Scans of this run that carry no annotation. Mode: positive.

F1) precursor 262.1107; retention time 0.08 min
mz = [239.0948, 91.0578, 73.0474, 221.0846]
height = [100.0, 52.1, 43.8, 8.9]

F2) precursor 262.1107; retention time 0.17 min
mz = [239.0948, 91.0578, 73.0474, 221.0842, 219.7504, 223.0631]
height = [100.0, 59.7, 38.8, 13.7, 9.3, 4.3]

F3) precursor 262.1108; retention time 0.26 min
mz = [239.0947, 91.0578, 73.0474, 219.7579, 221.0840]
height = [100.0, 60.3, 56.3, 12.9, 9.2]

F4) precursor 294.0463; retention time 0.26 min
mz = [269.0146, 285.0095, 271.0296, 294.0462, 218.7824, 268.9791, 218.7697, 266.9981, 239.0943, 142.8832]
height = [100.0, 40.3, 32.7, 26.9, 26.8, 7.2, 7.1, 6.6, 6.3, 5.4]

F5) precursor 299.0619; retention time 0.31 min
mz = [299.0615, 283.0293, 224.2449, 224.2340, 73.0473, 237.7262, 214.2070, 124.0935, 287.0606, 128.9017]
height = [100.0, 13.4, 7.9, 7.8, 6.8, 6.5, 6.4, 6.4, 6.0, 5.9]

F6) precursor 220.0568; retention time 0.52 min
mz = [174.0247, 197.0407, 192.0352, 215.0512, 156.0141, 179.0299, 220.0569]
height = [100.0, 99.7, 49.8, 27.7, 8.9, 4.7, 4.2]

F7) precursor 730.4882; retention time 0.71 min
mz = [74.0970, 183.1623, 185.1593, 147.1856, 292.2273]
height = [100.0, 90.3, 20.4, 13.9, 4.6]

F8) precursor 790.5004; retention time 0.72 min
mz = [74.0970, 243.1736, 352.2392, 147.1855, 354.2360, 758.9568]
height = [100.0, 73.0, 23.1, 8.9, 6.6, 4.3]

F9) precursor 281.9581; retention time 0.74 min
mz = [221.9547, 61.0113, 191.9567, 78.0140, 160.9378, 235.9165]
height = [100.0, 80.0, 10.4, 5.8, 5.3, 4.1]

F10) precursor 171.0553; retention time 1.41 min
mz = [171.0553, 89.0714, 72.0450, 83.0860, 55.0549]
height = [100.0, 20.0, 16.7, 4.4, 1.7]

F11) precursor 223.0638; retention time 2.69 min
mz = [223.0636, 176.9807, 209.0125, 207.0319, 52.8946, 139.8828, 98.0669, 91.0577, 158.8370, 191.9682]
height = [100.0, 48.1, 44.0, 38.3, 37.3, 37.2, 36.1, 35.3, 33.9, 33.9]

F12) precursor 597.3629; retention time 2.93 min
mz = [74.0970, 444.3164, 303.3245, 371.2257, 456.0362, 484.9290, 193.9753, 464.0121, 528.5420, 57.0499]
height = [100.0, 12.9, 8.2, 7.2, 6.5, 5.6, 5.1, 5.1, 4.6, 4.5]

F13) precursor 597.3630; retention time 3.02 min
mz = [74.0970, 217.8223, 371.2276, 444.3170, 303.3350, 57.0707, 458.7753, 303.3187, 327.7533, 325.3190]
height = [100.0, 22.1, 14.3, 13.1, 5.8, 5.7, 5.0, 4.7, 4.4, 4.3]

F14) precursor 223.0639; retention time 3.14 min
mz = [209.0113, 223.0639, 106.0655, 178.0863, 118.0651, 176.9802, 138.1545, 103.0906, 105.1366, 66.9982]
height = [100.0, 92.5, 79.6, 73.8, 64.6, 61.6, 48.3, 47.6, 44.6, 44.2]

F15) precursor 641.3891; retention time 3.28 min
mz = [74.0970, 217.8774, 488.3414, 415.2534, 57.0706, 303.3354]
height = [100.0, 21.8, 12.2, 8.2, 7.1, 4.2]

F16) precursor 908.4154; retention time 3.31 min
mz = [318.1311, 274.1418, 336.1409, 208.0585, 359.1575, 233.1637, 282.0891]
height = [100.0, 12.9, 8.5, 7.4, 5.1, 4.8, 4.5]

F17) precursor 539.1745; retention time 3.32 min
mz = [539.1745, 419.2251, 218.8831, 303.3249, 59.9074, 239.0869, 363.8465]
height = [100.0, 29.5, 11.8, 4.2, 3.8, 3.4, 2.4]

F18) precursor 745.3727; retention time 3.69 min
mz = [355.2014, 144.0808, 212.1281]
height = [100.0, 29.7, 15.8]

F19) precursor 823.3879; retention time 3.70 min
mz = [355.2015, 144.0809, 212.1281]
height = [100.0, 25.9, 13.8]

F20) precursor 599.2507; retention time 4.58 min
mz = [599.2502, 555.2240, 466.1747, 332.1517, 305.1289, 406.1540, 417.8602, 209.8561, 347.4197, 338.2187]
height = [100.0, 26.8, 13.9, 8.7, 7.9, 6.8, 5.9, 5.9, 5.9, 5.8]

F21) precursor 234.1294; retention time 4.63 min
mz = [234.1278, 205.0888, 73.0289, 219.1047, 204.0808, 111.1366]
height = [100.0, 65.6, 16.8, 12.3, 8.4, 5.7]

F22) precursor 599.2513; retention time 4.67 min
mz = [599.2498, 217.2455, 466.1755, 555.2217, 471.1790, 406.1547, 331.1439, 303.3249, 394.1550, 234.1288]
height = [100.0, 25.9, 23.6, 18.1, 10.8, 10.4, 7.6, 7.0, 6.2, 5.8]

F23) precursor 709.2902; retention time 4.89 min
mz = [90.9771, 244.0556, 332.1465, 212.0296, 62.9823, 224.2606, 225.8034, 192.1839, 97.0381, 51.9753]
height = [100.0, 81.3, 54.7, 16.1, 10.1, 8.4, 6.1, 5.9, 5.4, 5.3]

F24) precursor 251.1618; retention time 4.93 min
mz = [251.1617, 227.9982, 59.0498, 218.0374, 213.9825, 81.0706, 130.9821, 209.9877, 157.9928, 222.0364]
height = [100.0, 50.4, 27.6, 25.0, 12.0, 7.6, 5.6, 4.8, 4.4, 3.7]

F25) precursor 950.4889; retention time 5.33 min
mz = [140.0682, 74.0971, 217.8321]
height = [100.0, 13.3, 11.0]

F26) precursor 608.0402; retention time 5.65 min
mz = [330.9897, 354.9896, 310.9999, 326.9949, 312.9791, 234.9686, 299.0003, 358.9837, 288.9790, 303.3212]
height = [100.0, 90.0, 81.4, 78.7, 50.5, 11.0, 8.4, 7.9, 7.7, 6.5]

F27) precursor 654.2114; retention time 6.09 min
mz = [329.0106, 301.0156, 426.0634, 248.0943, 302.0236, 181.1340, 291.1702, 70.0658, 220.1002, 398.0680]
height = [100.0, 48.1, 40.9, 36.9, 28.1, 13.3, 10.5, 10.4, 7.9, 7.7]

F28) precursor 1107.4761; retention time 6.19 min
mz = [370.0345, 678.2075, 219.1890, 368.0359, 376.1837, 326.9908, 348.1888, 635.1658, 369.0401, 331.1617]
height = [100.0, 21.8, 16.2, 15.1, 11.2, 7.7, 6.8, 6.8, 6.7, 6.4]

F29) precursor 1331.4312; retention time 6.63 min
mz = [368.0367, 370.0347, 676.2106, 678.2092, 633.1683, 376.1843, 635.1658, 348.1897, 369.0403, 375.1763]
height = [100.0, 86.0, 35.5, 33.0, 19.2, 18.8, 16.9, 9.4, 8.5, 6.8]

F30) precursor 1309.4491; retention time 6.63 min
mz = [291.1701, 301.0333, 383.0388, 303.0312, 385.0367, 636.2175, 638.2166, 181.1336, 355.0440, 428.0785]
height = [100.0, 83.2, 73.7, 69.8, 64.3, 38.4, 37.1, 24.8, 24.5, 24.3]

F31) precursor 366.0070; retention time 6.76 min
mz = [342.9897, 361.0003, 352.0000, 366.0099, 74.0971, 224.2337, 343.0120, 324.9796, 356.9676, 264.7578]
height = [100.0, 91.6, 22.3, 14.7, 9.6, 7.7, 7.6, 6.1, 5.4, 5.0]

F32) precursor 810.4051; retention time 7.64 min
mz = [742.4147, 543.2936, 588.3152, 724.4029, 610.2952, 100.0760, 396.2244, 224.2261, 328.1633]
height = [100.0, 27.8, 14.6, 11.0, 8.6, 8.3, 5.9, 5.5, 4.0]

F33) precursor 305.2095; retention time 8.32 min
mz = [305.2093, 287.2004, 241.1954, 259.2052, 224.2558, 224.2654, 134.8676]
height = [100.0, 16.8, 12.6, 10.9, 9.0, 8.4, 6.2]

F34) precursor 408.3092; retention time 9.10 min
mz = [408.3083, 74.0971, 303.3285, 54.9732, 215.8399, 74.9913]
height = [100.0, 38.1, 5.0, 3.7, 3.5, 3.4]

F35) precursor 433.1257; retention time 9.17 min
mz = [433.1261, 303.3255, 57.0706, 149.0233, 85.1017, 71.0861, 315.8926, 105.8746, 60.9964, 83.0517]
height = [100.0, 30.3, 17.7, 16.9, 12.7, 10.6, 9.7, 9.4, 8.6, 8.4]

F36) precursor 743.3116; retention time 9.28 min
mz = [743.3120, 218.0969, 646.2604, 407.1684, 303.3362, 600.2552, 476.1921, 303.3190, 632.2941, 618.2680]
height = [100.0, 19.2, 11.0, 11.0, 4.3, 3.7, 3.6, 3.4, 3.0, 2.8]

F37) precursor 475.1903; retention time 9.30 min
mz = [475.1902, 218.0564, 218.0429, 303.3346, 363.2281, 120.1347, 466.8623, 171.7896, 82.0235, 62.9114]
height = [100.0, 18.7, 11.8, 8.7, 5.9, 5.0, 4.8, 4.3, 4.3, 4.2]

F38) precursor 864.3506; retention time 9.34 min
mz = [727.3425, 391.1953, 584.2849, 630.2906, 728.3452, 294.1424, 474.2010, 749.3228, 460.2160, 413.1766]
height = [100.0, 14.4, 14.2, 13.6, 13.1, 10.0, 8.9, 7.6, 6.4, 5.4]

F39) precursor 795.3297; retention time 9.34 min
mz = [727.3422, 584.2839, 391.1951, 630.2893, 474.1999, 294.1423, 749.3226, 460.2169, 413.1770, 541.2413]
height = [100.0, 17.6, 15.9, 14.4, 9.8, 9.0, 7.1, 6.9, 5.9, 5.6]

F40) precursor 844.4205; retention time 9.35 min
mz = [727.3425, 298.0351, 316.0445, 330.0610, 630.2889, 303.3377, 391.1945, 584.2820, 303.3181, 318.0609]
height = [100.0, 47.3, 36.0, 35.9, 15.6, 15.4, 14.3, 11.5, 10.3, 9.4]

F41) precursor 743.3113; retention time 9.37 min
mz = [743.3136, 407.1686, 632.2952, 586.2890, 646.2612, 406.2130, 294.1425, 405.2102, 303.3384, 407.2158]
height = [100.0, 10.1, 9.9, 8.5, 7.6, 7.1, 4.9, 4.9, 4.9, 4.8]

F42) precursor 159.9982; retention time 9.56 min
mz = [159.9982, 132.0446, 132.0637, 55.9350, 118.9601, 72.0814, 117.9600]
height = [100.0, 33.3, 10.2, 4.4, 3.5, 3.2, 2.4]

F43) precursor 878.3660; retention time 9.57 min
mz = [741.3579, 742.3615, 405.2106, 630.2897, 584.2833, 763.3410, 474.1991, 294.1417, 474.2333, 541.2447]
height = [100.0, 15.1, 14.9, 13.8, 13.8, 9.0, 7.8, 7.8, 4.9, 4.4]

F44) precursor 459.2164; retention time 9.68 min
mz = [459.2162, 303.3220, 74.0971, 443.8336, 281.1893, 351.0876]
height = [100.0, 12.1, 12.1, 4.5, 3.9, 3.7]

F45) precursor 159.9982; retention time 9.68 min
mz = [159.9982, 132.0446, 132.0638, 118.9600, 72.0813, 76.9335, 55.9351, 111.9248, 102.9757, 56.0502]
height = [100.0, 17.6, 5.1, 2.7, 2.7, 1.8, 1.7, 1.5, 1.4, 1.4]

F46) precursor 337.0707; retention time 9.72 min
mz = [322.0471, 337.0705, 144.0809, 322.0686]
height = [100.0, 91.6, 8.8, 4.4]

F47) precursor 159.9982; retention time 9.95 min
mz = [159.9982, 132.0446, 132.0638, 118.9600, 81.8738, 127.9819, 125.9249]
height = [100.0, 13.3, 5.5, 4.0, 1.4, 1.4, 1.3]

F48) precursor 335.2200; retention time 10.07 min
mz = [335.2192, 224.2501, 159.9984, 118.9594, 129.9825, 224.2645, 304.0686, 57.0705, 59.0714, 305.9421]
height = [100.0, 8.5, 7.5, 7.4, 7.0, 7.0, 6.8, 6.8, 6.6, 6.5]

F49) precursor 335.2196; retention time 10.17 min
mz = [335.2190, 81.0705, 159.9988, 303.3296, 252.7671, 57.0706, 162.1160, 141.8454, 208.0507, 191.0897]
height = [100.0, 10.9, 8.5, 7.9, 6.7, 6.5, 6.3, 6.2, 6.1, 6.1]

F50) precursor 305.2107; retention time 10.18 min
mz = [109.1016, 305.2091, 95.0496, 123.1171, 69.0342, 121.1014, 107.0859, 81.0704, 95.0859, 93.0704]
height = [100.0, 62.3, 47.3, 46.7, 34.1, 32.5, 31.4, 30.8, 30.1, 24.6]

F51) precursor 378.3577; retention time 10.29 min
mz = [74.0970, 57.0706, 303.3254, 148.1414, 226.1240, 297.9722, 53.9734, 88.9401]
height = [100.0, 11.0, 5.8, 5.2, 4.3, 4.1, 4.1, 4.0]

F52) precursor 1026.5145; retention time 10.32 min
mz = [397.2349, 429.2610, 636.3121, 419.2167, 174.0502, 451.2427, 214.0447, 202.0451, 213.0373, 596.3199]
height = [100.0, 34.4, 21.3, 18.9, 14.8, 12.2, 11.9, 11.0, 8.8, 5.4]

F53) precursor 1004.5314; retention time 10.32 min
mz = [936.5444, 397.2347, 409.2348, 429.2608, 636.3118, 174.0501, 214.0449, 213.0373, 209.0421, 345.2036]
height = [100.0, 27.3, 25.5, 22.5, 20.5, 15.1, 14.4, 13.4, 10.8, 9.6]

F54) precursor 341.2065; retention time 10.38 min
mz = [341.2063, 217.1891, 303.3344, 91.0577, 74.0969, 73.0474, 303.3166, 167.8474, 317.1768]
height = [100.0, 22.9, 7.0, 5.9, 3.7, 3.3, 3.2, 2.8, 2.4]

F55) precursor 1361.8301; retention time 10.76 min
mz = [1224.8304, 1134.7228, 1225.8341, 1112.7378, 1084.7445, 1085.7477, 1113.7394, 646.4242, 1196.8331, 136.0893]
height = [100.0, 72.9, 47.5, 22.7, 11.1, 6.4, 5.9, 4.9, 4.8, 4.7]

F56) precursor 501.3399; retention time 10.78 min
mz = [501.3402, 159.9980, 303.3298, 74.0971, 64.9781, 147.9286, 85.9859, 161.9231, 54.0517, 163.8770]
height = [100.0, 28.4, 11.3, 5.7, 3.1, 3.1, 3.0, 2.9, 2.9, 2.8]

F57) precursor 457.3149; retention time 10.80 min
mz = [457.3142, 217.8931, 74.0970, 303.3291, 184.8892, 159.9987, 171.0139, 395.0178, 67.9399, 71.9066]
height = [100.0, 10.8, 4.9, 3.4, 2.7, 2.4, 2.2, 1.7, 1.4, 1.4]

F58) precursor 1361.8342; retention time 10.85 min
mz = [1224.8304, 1134.7238, 1225.8329, 1112.7413, 1084.7457, 1206.8248, 1196.8323, 1113.7491, 136.0893, 646.4253]
height = [100.0, 62.8, 24.1, 24.0, 11.8, 6.2, 5.2, 4.7, 4.6, 4.3]

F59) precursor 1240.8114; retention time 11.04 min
mz = [1240.8191, 1212.8263, 1128.7167, 1112.7448, 1084.7466, 1222.8116, 1100.7240, 247.8480, 137.8666, 968.2571]
height = [100.0, 11.1, 10.2, 7.5, 5.4, 3.4, 3.4, 2.7, 2.6, 2.6]

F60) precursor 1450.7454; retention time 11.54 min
mz = [728.3197, 693.4186, 661.3918, 375.2140, 710.3102, 694.4224, 675.4066, 640.2685, 758.3306, 429.2619]
height = [100.0, 53.3, 42.5, 27.3, 21.4, 20.2, 17.4, 14.7, 9.9, 9.6]

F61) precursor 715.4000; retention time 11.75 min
mz = [715.4003, 303.3276, 697.3876, 74.0971, 479.2970, 708.0198, 64.9781, 488.2609, 78.8995, 188.2191]
height = [100.0, 14.2, 12.2, 8.0, 6.1, 5.2, 4.3, 4.3, 3.9, 3.9]

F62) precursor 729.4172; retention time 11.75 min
mz = [729.4128, 74.0970, 64.9780, 498.8843, 711.4070, 537.3401, 457.3238, 228.8921]
height = [100.0, 15.0, 7.9, 7.6, 7.1, 6.7, 6.6, 6.4]

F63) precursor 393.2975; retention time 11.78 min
mz = [393.2975, 303.3356, 74.0971, 149.0234, 281.1730, 90.9767, 65.9362]
height = [100.0, 12.2, 8.6, 5.8, 5.5, 5.0, 4.4]

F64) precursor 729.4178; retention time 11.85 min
mz = [729.4172, 216.8165, 216.8298, 303.3311, 711.4043, 74.0971, 64.9782, 161.0191, 491.2671, 122.1208]
height = [100.0, 40.5, 15.3, 15.1, 13.3, 6.2, 5.9, 5.7, 5.6, 5.6]

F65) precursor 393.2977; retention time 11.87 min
mz = [393.2975, 303.3264, 74.0971, 298.8536, 311.6676, 256.1385, 92.9429, 93.9950]
height = [100.0, 16.1, 8.3, 6.8, 6.3, 6.2, 5.2, 5.2]

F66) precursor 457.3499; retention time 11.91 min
mz = [457.3502, 74.0970, 184.8889, 74.9386, 174.1278, 179.1143, 91.9180, 66.0459, 111.1413]
height = [100.0, 12.8, 10.5, 5.2, 5.0, 4.7, 4.7, 4.6, 4.5]

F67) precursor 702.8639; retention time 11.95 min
mz = [226.9515, 90.9771, 158.9641]
height = [100.0, 72.4, 62.1]

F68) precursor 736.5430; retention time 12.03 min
mz = [74.0970, 57.0706, 495.2660, 439.2031, 551.3287, 607.3910, 383.1403]
height = [100.0, 12.1, 10.7, 5.9, 5.4, 4.3, 4.2]

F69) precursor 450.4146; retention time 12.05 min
mz = [74.0970, 57.0706, 303.3295, 382.8174, 64.9779, 67.9703]
height = [100.0, 12.1, 6.1, 5.1, 5.0, 4.1]

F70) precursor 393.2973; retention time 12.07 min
mz = [393.2969, 303.3238, 74.0971, 281.1727, 155.9454]
height = [100.0, 25.9, 9.3, 7.9, 6.2]

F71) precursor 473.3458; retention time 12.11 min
mz = [473.3452, 74.0970, 64.9780, 132.9874, 200.9528, 90.9772, 228.9029, 281.8175, 106.0717, 216.2646]
height = [100.0, 32.9, 16.1, 11.9, 6.0, 5.1, 4.0, 4.0, 3.7, 3.7]

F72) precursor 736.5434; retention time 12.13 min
mz = [74.0970, 57.0706, 495.2653, 303.3205, 439.2034, 551.3276, 383.1397]
height = [100.0, 15.3, 13.0, 6.5, 6.3, 4.6, 4.0]

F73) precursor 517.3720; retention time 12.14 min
mz = [517.3710, 303.3318, 159.9981, 90.9771, 64.9780, 74.0970, 158.9640, 73.9528, 77.0764, 348.8279]
height = [100.0, 20.6, 11.6, 8.5, 7.3, 7.3, 5.0, 4.3, 4.1, 3.8]

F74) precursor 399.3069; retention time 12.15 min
mz = [399.3079, 74.0970, 303.3229, 64.9781, 138.9851, 277.2226, 147.0289, 170.1388, 110.1399, 52.9080]
height = [100.0, 11.6, 5.8, 3.6, 3.4, 3.3, 3.1, 3.1, 3.1, 3.0]

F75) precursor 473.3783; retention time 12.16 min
mz = [74.0971, 64.9781, 132.9875, 473.3829, 303.3264, 90.9770, 368.4002, 271.9716, 158.1355, 154.9931]
height = [100.0, 49.5, 25.0, 20.5, 14.5, 13.8, 12.2, 11.4, 11.3, 10.9]

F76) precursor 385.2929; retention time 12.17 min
mz = [385.2922, 74.0970, 64.9781, 224.2775, 210.8281, 259.9859, 294.3202]
height = [100.0, 11.3, 5.7, 4.4, 4.3, 3.9, 3.9]

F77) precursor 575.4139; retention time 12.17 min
mz = [575.4128, 371.1615, 64.9781, 303.3225, 74.0970, 303.3389, 349.7552, 339.2807, 433.7100, 249.9633]
height = [100.0, 15.6, 6.3, 6.1, 4.8, 4.4, 4.3, 3.9, 3.9, 3.7]

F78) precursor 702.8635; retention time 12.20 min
mz = [226.9515, 90.9771, 158.9641, 362.9257]
height = [100.0, 67.0, 58.2, 5.4]

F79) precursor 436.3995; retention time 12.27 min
mz = [74.0970, 98.9846, 57.0706, 214.0872, 394.8563, 169.9594, 108.8989, 59.9248, 113.0065, 82.9463]
height = [100.0, 16.6, 9.5, 6.8, 6.3, 5.9, 5.8, 5.8, 5.7, 5.6]

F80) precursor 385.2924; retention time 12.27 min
mz = [385.2923, 74.0970, 287.0329, 118.1530, 115.9673, 116.0955, 224.2854, 254.9678, 72.9954, 89.8975]
height = [100.0, 7.4, 4.7, 4.0, 4.0, 3.8, 3.8, 3.8, 3.6, 3.4]

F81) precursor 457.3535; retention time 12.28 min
mz = [457.3536, 74.0971, 303.3354, 303.3185, 252.9670, 252.8762, 184.8892, 184.9800, 391.8541, 213.9766]
height = [100.0, 7.3, 7.2, 6.7, 5.7, 5.1, 4.9, 4.7, 4.7, 4.3]

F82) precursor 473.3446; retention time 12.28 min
mz = [473.3452, 74.0970, 132.9874, 64.9781, 303.8489, 297.0717, 215.2662, 198.2548, 167.9582, 268.8708]
height = [100.0, 24.4, 15.5, 11.6, 5.0, 4.8, 4.8, 4.7, 4.6, 4.3]

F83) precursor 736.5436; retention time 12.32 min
mz = [74.0970, 57.0706, 495.2646, 90.9772, 226.9515, 158.9642, 551.3280, 439.2014, 607.3900, 159.9981]
height = [100.0, 16.1, 11.7, 10.3, 7.5, 5.4, 5.1, 5.0, 4.7, 4.6]

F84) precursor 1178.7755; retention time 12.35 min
mz = [226.9515, 158.9642, 430.9137, 362.9261, 90.9771, 294.9390, 498.9008]
height = [100.0, 37.8, 35.8, 30.4, 29.9, 6.4, 6.0]

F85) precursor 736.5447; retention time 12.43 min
mz = [74.0971, 57.0706, 495.2655, 90.9771, 226.9515, 551.3272, 439.2026, 64.9781, 158.9639]
height = [100.0, 14.7, 12.4, 11.3, 11.1, 8.5, 8.3, 5.3, 5.1]

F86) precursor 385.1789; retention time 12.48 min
mz = [385.1783, 74.0970, 64.9780, 246.8262, 307.8503, 193.0516, 332.3067, 68.0798, 354.7057, 51.0278]
height = [100.0, 10.7, 8.0, 6.2, 5.5, 5.4, 4.9, 4.9, 4.7, 4.4]

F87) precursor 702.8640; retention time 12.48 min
mz = [226.9515, 90.9771, 158.9641, 362.9262]
height = [100.0, 64.7, 54.5, 5.1]

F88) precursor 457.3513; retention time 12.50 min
mz = [457.3508, 184.8892, 74.0971, 184.9794, 76.0904, 367.1270, 99.0467, 148.0844, 87.8928, 105.0384]
height = [100.0, 6.6, 5.5, 5.0, 4.4, 4.0, 3.6, 3.5, 3.5, 3.5]

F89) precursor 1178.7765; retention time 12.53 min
mz = [226.9516, 158.9642, 362.9264, 430.9138, 90.9772, 498.9012, 294.9391]
height = [100.0, 35.5, 29.6, 28.3, 24.6, 7.9, 6.0]

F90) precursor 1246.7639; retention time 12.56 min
mz = [226.9516, 158.9641, 430.9138, 362.9264, 90.9771, 498.9006, 294.9388, 566.8893]
height = [100.0, 34.6, 33.8, 25.4, 23.3, 11.3, 6.2, 5.4]

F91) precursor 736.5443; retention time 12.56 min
mz = [74.0971, 57.0705, 226.9515, 90.9771, 158.9641, 495.2657, 224.2788, 607.3900, 64.9781, 577.4131]
height = [100.0, 19.5, 13.2, 12.0, 9.6, 9.0, 6.1, 5.9, 5.5, 5.3]

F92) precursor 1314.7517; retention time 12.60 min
mz = [226.9514, 362.9263, 430.9138, 158.9641, 90.9771, 498.9012, 566.8879, 294.9389]
height = [100.0, 31.9, 30.9, 29.2, 17.3, 13.2, 8.4, 6.5]

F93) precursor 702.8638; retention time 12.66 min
mz = [226.9515, 90.9771, 158.9642, 362.9263]
height = [100.0, 74.7, 63.5, 5.8]

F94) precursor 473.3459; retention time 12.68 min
mz = [473.3449, 132.9874, 64.9782, 303.3260, 90.9770, 360.2396, 283.8893, 184.9035, 110.0573]
height = [100.0, 10.8, 5.6, 4.9, 3.5, 3.4, 3.0, 3.0, 2.8]

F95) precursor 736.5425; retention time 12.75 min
mz = [74.0970, 226.9520, 303.3283, 90.9771, 158.9644, 57.0707, 495.2665, 439.2040, 551.3283, 159.9980]
height = [100.0, 18.8, 18.5, 16.0, 13.7, 11.8, 10.2, 9.6, 8.5, 7.7]

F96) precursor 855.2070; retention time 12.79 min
mz = [855.2071, 311.1258, 90.9772, 226.9515, 158.9642, 242.9264, 447.1020, 206.2360, 224.2722, 128.8792]
height = [100.0, 39.4, 26.4, 15.4, 12.6, 11.6, 8.9, 7.6, 7.6, 7.4]

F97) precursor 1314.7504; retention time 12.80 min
mz = [226.9515, 430.9135, 362.9263, 158.9641, 90.9772, 498.9006, 218.1194, 566.8887, 294.9382]
height = [100.0, 35.8, 29.7, 29.1, 18.6, 10.5, 8.3, 6.8, 5.7]

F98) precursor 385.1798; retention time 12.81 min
mz = [385.1813, 64.9780, 224.2844, 142.9389, 118.8732, 298.0278, 325.8507, 148.1579, 242.2237, 97.9547]
height = [100.0, 13.5, 9.5, 9.1, 8.2, 8.0, 7.3, 7.2, 6.9, 6.8]

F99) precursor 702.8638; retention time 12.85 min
mz = [226.9516, 90.9772, 158.9642, 362.9263]
height = [100.0, 78.7, 64.2, 5.7]

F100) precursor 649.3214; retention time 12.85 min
mz = [649.3207, 529.3710, 90.9771, 142.9390, 158.9646, 226.9511, 376.0833, 60.9627, 58.0361, 527.8010]
height = [100.0, 24.6, 6.2, 3.3, 2.5, 2.4, 2.3, 2.2, 2.2, 2.1]

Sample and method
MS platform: Q Exactive HF
Study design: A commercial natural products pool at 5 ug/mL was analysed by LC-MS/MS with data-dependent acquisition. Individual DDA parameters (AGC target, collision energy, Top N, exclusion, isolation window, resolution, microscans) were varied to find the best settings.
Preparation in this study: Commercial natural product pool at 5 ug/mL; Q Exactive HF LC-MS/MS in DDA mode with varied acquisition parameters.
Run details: material: commercial natural products pool; dose: 5 ug/mL; method: DDA, MS2 resolution 30K
Project: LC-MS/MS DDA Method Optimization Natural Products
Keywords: Natural compounds, Parameters, DDA
Accession: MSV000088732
